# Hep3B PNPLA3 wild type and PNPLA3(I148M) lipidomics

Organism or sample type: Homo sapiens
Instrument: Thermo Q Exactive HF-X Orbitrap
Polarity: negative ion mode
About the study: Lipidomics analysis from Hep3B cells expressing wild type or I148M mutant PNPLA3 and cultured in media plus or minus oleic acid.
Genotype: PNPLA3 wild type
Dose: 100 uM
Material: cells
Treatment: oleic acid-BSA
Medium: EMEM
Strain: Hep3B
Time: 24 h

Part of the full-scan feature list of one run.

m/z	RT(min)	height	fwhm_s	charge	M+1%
840.6146	14.59	5.6e4	18	-	-
806.6273	14.59	4.6e4	5	-	-
859.0800	14.59	3.9e4	9	-	-
873.5676	14.59	3.6e4	24	-	-
688.5894	14.61	1.4e5	7	1	51
1036.5698	14.61	1.3e5	24	-	-
1030.5529	14.61	1.2e5	15	1	48
890.5913	14.61	9.3e4	7	-	-
756.5782	14.61	7.7e4	6	-	-
1062.5851	14.61	6.3e4	16	1	67
970.5880	14.61	6.0e4	12	-	-
984.5576	14.61	5.6e4	12	-	-
917.5775	14.63	5.9e4	11	-	-
845.6041	14.63	5.3e4	10	-	-
581.1380	14.63	3.8e4	13	-	-
708.6151	14.65	1.1e5	6	-	-
776.6024	14.65	6.2e4	5	-	-
1099.5437	14.65	4.7e4	12	-	-
925.6544	14.65	4.0e4	10	-	-
599.5296	14.65	3.8e4	8	-	-
769.6227	14.67	1.2e5	17	-	-
764.5592	14.67	8.8e4	6	-	-
765.5648	14.67	6.9e4	7	-	-
1104.5575	14.67	5.8e4	17	-	-
1618.2536	14.67	3.7e4	5	-	-
826.6406	14.68	2.7e5	8	1	41
906.5457	14.68	9.7e4	9	1	53
965.6199	14.68	7.7e4	15	-	-
1037.5741	14.68	7.2e4	14	1	49
777.5489	14.68	5.8e4	10	-	-
743.5435	14.68	5.3e4	43	-	-
828.5771	14.68	4.6e4	17	-	-
862.5588	14.70	1.5e5	8	1	58
1164.7621	14.70	1.5e5	7	1	68
650.5729	14.70	5.5e4	8	-	-
897.6318	14.71	2.4e5	17	1	54
811.5820	14.71	1.1e5	31	-	-
894.6287	14.71	5.2e4	5	-	-
930.5458	14.71	5.1e4	7	-	-
934.6551	14.71	4.9e4	14	-	-
668.5839	14.71	4.7e4	6	-	-
853.6609	14.71	4.0e4	6	-	-
864.5740	14.73	1.3e5	12	1	57
736.5790	14.73	8.2e4	12	1	67
1309.8365	14.73	8.0e4	8	1	88
892.6080	14.73	6.6e4	10	-	-
841.6232	14.73	4.7e4	8	-	-
756.5541	14.73	3.9e4	5	-	-
1423.8281	14.74	2.2e5	5	1	68
1397.8517	14.74	1.3e5	7	1	62
1407.8702	14.74	4.2e4	8	-	-
1322.3284	14.74	3.6e4	6	1	108
692.5450	14.76	9.4e4	12	1	68
883.6267	14.76	8.9e4	16	-	-
952.6232	14.76	4.4e4	20	-	-
1168.7573	14.77	2.1e5	6	1	54
986.7154	14.77	6.5e4	11	1	74
624.5575	14.79	1.4e5	8	1	44
1101.7109	14.79	6.4e4	8	-	-
1249.8157	14.79	5.6e4	8	1	87
1100.7080	14.80	5.1e4	9	-	-
680.5478	14.80	4.1e4	13	-	-
732.5551	14.82	1.7e5	17	1	48
876.6252	14.82	9.9e4	8	1	72
612.5587	14.82	6.2e4	8	-	-
212.9645	14.82	5.3e4	9	-	-
314.1122	14.83	3.7e4	24	-	-
673.4815	14.85	9.7e4	80	-	-
1002.7105	14.88	4.5e4	7	1	79
1219.8042	14.91	1.6e5	7	1	66
222.8779	14.91	1.1e5	28	-	-
1173.7998	14.91	7.3e4	7	1	70
219.8783	14.91	7.1e4	22	-	-
216.8793	14.91	6.9e4	20	-	-
1075.8843	14.91	5.1e4	8	-	-
866.5891	14.91	5.0e4	12	1	49
1095.8533	14.92	2.2e5	10	-	-
676.5888	14.92	2.0e5	6	1	44
407.1688	14.92	8.9e4	21	-	-
1170.7516	14.92	8.1e4	6	-	-
828.5885	14.92	6.4e4	8	-	-
1308.7350	14.92	6.1e4	5	1	64
779.5665	14.92	5.4e4	22	-	-
221.8785	14.92	5.1e4	22	-	-
839.6180	14.92	4.8e4	14	-	-
685.5061	14.92	4.6e4	23	1	48
595.3252	14.92	4.5e4	30	-	-
1236.7374	14.92	3.8e4	4	-	-
658.4778	14.92	3.7e4	24	-	-
1214.7976	14.92	3.7e4	5	-	-
1132.7713	14.94	2.4e5	7	1	65
875.6859	14.94	1.3e5	15	1	63
649.5138	14.94	1.2e5	35	1	40
1382.7391	14.94	6.8e4	6	1	64
1262.7377	14.94	5.2e4	8	1	91
860.5897	14.94	4.9e4	25	-	-
1330.7208	14.94	3.9e4	7	1	58
777.6347	14.96	1.9e5	33	1	48
1314.7512	14.96	1.6e5	7	1	66
220.8772	14.96	8.5e4	17	-	-
214.4742	14.96	6.0e4	11	-	-
224.8800	14.96	5.0e4	18	-	-
218.8775	14.96	4.8e4	18	-	-
300.0965	14.97	1.1e5	29	-	-
821.6112	14.97	6.8e4	12	-	-
1171.7530	14.97	3.6e4	5	-	-
1038.6777	14.99	8.2e4	8	1	66
202.9391	14.99	3.9e4	24	-	-
1006.7046	15.00	5.9e4	11	1	62
840.6583	15.01	2.0e5	6	1	58
872.6835	15.01	1.9e5	6	-	-
805.6435	15.01	1.1e5	17	1	56
873.6758	15.01	1.1e5	14	1	49
782.5709	15.01	7.9e4	9	1	58
660.5939	15.01	3.7e4	5	-	-
906.5461	15.03	1.2e5	8	1	55
706.5998	15.03	8.3e4	6	1	55
1482.9041	15.03	4.7e4	6	1	106
884.5597	15.03	4.1e4	6	-	-
968.5188	15.03	3.9e4	8	-	-
783.6367	15.05	1.1e5	16	1	49
866.6306	15.05	7.6e4	14	1	43
974.5325	15.05	6.1e4	7	1	47
900.5299	15.05	6.0e4	7	1	58
1161.7350	15.05	5.4e4	14	1	82
214.4764	15.05	5.0e4	5	-	-
973.6166	15.05	3.9e4	20	-	-
1381.8568	15.06	3.4e5	7	1	83
1449.8444	15.08	6.4e4	7	1	89
979.6357	15.09	7.5e4	17	-	-
1047.6219	15.09	3.8e4	13	-	-
911.6484	15.11	2.3e5	20	1	65
794.6123	15.11	1.4e5	5	1	46
870.5641	15.11	9.6e4	8	1	62
751.5146	15.11	6.4e4	7	1	36
1194.7739	15.12	2.0e5	6	1	66
650.5735	15.12	1.0e5	6	1	40
1348.8145	15.12	3.9e4	4	-	-
726.6252	15.14	2.3e5	5	1	58
1193.7889	15.14	6.3e4	6	-	-
214.4728	15.14	6.3e4	15	-	-
485.4200	15.14	6.2e4	14	1	51
500.4386	15.14	5.1e4	15	-	-
269.2123	15.14	5.1e4	14	-	-
556.8811	15.14	4.8e4	12	-	-
890.5887	15.14	4.1e4	5	-	-
784.5868	15.15	3.1e5	13	1	57
527.4668	15.15	2.0e5	14	-	-
1234.0410	15.15	1.1e5	5	1	62
613.5048	15.15	9.6e4	6	1	50
297.2435	15.15	7.4e4	13	-	-
680.6198	15.15	7.1e4	7	-	-
692.5835	15.15	7.1e4	5	-	-
739.5554	15.15	6.0e4	4	-	-
745.5633	15.15	5.2e4	12	-	-
479.4467	15.15	4.3e4	13	-	-
1147.7836	15.15	3.7e4	4	1	91
1106.7553	15.17	1.5e5	6	1	63
277.1445	15.17	1.5e5	11	-	-
555.4988	15.17	1.2e5	15	1	47
1288.7367	15.17	9.5e4	7	1	68
583.5307	15.17	8.8e4	14	1	45
629.4920	15.17	8.7e4	6	1	50
1204.7931	15.17	8.3e4	6	1	63
271.2281	15.17	8.0e4	12	-	-
748.6187	15.17	6.7e4	14	-	-
311.2228	15.17	6.7e4	13	-	-
1142.7340	15.17	6.3e4	6	1	62
1289.0535	15.17	6.2e4	4	-	-
493.4628	15.17	5.8e4	12	-	-
681.6190	15.17	5.8e4	12	-	-
732.5537	15.17	5.7e4	13	1	47
250.1088	15.17	5.5e4	10	-	-
980.6380	15.17	5.4e4	17	-	-
513.4514	15.17	5.2e4	16	-	-
852.5747	15.17	4.8e4	18	-	-
462.8799	15.17	4.6e4	11	-	-
758.6509	15.17	4.4e4	11	-	-
398.3722	15.17	4.2e4	11	-	-
436.9489	15.17	4.1e4	12	-	-
512.4766	15.17	3.8e4	16	-	-
521.4938	15.17	3.6e4	14	-	-
1260.0577	15.18	2.4e5	5	1	74
452.9228	15.18	2.0e5	10	-	-
395.3893	15.18	1.4e5	8	-	-
473.2824	15.18	1.3e5	14	1	30
482.3355	15.18	9.2e4	13	-	-
300.9742	15.18	9.0e4	9	-	-
715.5525	15.18	7.8e4	5	1	51
1007.8971	15.18	6.8e4	9	1	84
579.5724	15.18	6.3e4	13	1	46
465.4310	15.18	5.2e4	12	-	-
466.8999	15.18	4.9e4	7	-	-
543.4997	15.18	4.8e4	7	-	-
348.9541	15.18	4.8e4	33	-	-
367.9066	15.18	4.6e4	15	-	-
212.8815	15.18	4.6e4	11	-	-
650.8683	15.18	4.4e4	12	-	-
1385.8496	15.18	4.2e4	6	-	-
483.4693	15.18	4.1e4	16	-	-
